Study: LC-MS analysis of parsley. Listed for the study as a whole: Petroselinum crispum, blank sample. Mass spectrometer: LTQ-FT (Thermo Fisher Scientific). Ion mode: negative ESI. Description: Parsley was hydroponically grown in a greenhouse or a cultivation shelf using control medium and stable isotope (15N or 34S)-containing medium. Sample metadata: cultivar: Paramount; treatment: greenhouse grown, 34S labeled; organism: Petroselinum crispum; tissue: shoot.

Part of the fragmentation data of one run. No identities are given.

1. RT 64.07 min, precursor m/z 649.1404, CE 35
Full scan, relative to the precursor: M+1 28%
605.2856 999
631.2546 42

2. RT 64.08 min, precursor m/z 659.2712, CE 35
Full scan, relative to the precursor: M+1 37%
244.0402 45
259.1097 46
261.2068 47
315.1010 42
451.2744 57
583.1790 999
626.6625 46
627.3033 596
641.2449 49

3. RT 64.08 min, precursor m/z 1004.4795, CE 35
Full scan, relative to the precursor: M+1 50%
290.1732 134
305.9556 47
308.0582 999
309.1038 336
617.2330 44
676.0621 51
833.5488 55
851.2649 68
860.2802 74
875.9144 82
915.6067 62
916.7124 43
918.8796 270
919.7297 74
926.5367 65
931.1625 54
944.4906 374
959.5406 46
967.6626 117
985.9349 76
987.3314 124
988.2112 318

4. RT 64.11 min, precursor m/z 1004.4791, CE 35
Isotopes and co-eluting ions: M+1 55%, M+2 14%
308.1670 999
309.0441 484
310.0497 74
548.3030 44
733.4382 105
768.5208 84
773.4273 67
792.1248 52
829.7557 79
842.9532 43
862.4781 67
904.3530 257
926.5490 42
943.8389 42
944.6150 195
961.8428 213
965.0992 51
968.5237 119
986.9758 68
988.3345 306

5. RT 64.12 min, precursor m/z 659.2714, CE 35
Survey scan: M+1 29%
244.0107 56
261.1262 51
451.0698 159
583.2348 999
615.1583 84
627.2567 712

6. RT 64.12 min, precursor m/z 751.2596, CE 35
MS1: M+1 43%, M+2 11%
269.0594 999
311.2474 52
443.2926 66
545.2226 154
563.2578 134
587.2329 41
601.1885 47
619.3254 492
704.7894 77
733.2679 46

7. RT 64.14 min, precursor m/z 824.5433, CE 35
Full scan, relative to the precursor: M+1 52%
587.1196 95
764.6971 154
765.4816 999
779.4964 177
781.7419 79

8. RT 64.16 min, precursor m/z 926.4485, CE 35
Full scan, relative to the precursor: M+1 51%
309.2617 90
310.1508 81
327.2421 429
545.3173 133
563.2296 113
589.2882 96
676.3089 45
694.4906 72
795.4841 120
805.5710 44
821.3023 641
839.3221 999
865.4401 76
882.4575 248
908.2901 902

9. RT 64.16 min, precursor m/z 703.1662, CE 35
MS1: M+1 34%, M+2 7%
451.2697 115
617.0814 67
659.0869 999

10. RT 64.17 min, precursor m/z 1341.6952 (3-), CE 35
971.5199 222
1030.4788 313
1110.7017 122
1177.2891 345
1207.6489 155
1265.8170 487
1297.3354 999
1304.9209 367
1306.5059 401
1320.5223 238
1609.3287 155

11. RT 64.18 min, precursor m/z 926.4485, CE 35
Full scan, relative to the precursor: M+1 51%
310.2386 71
327.1415 317
328.1898 166
545.2430 89
546.2664 135
564.3878 53
590.3955 45
796.5336 52
821.3237 68
822.3741 443
839.2925 118
840.3909 999
866.6191 76
882.6879 42
883.5193 170
909.2847 839

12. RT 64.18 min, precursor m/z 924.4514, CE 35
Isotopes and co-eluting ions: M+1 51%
307.1629 58
308.1762 97
325.2582 400
543.3104 198
561.1676 72
587.2227 97
674.3310 54
692.4388 43
793.3381 93
819.4401 709
837.3240 999
863.2979 92
880.3409 233
906.3399 786
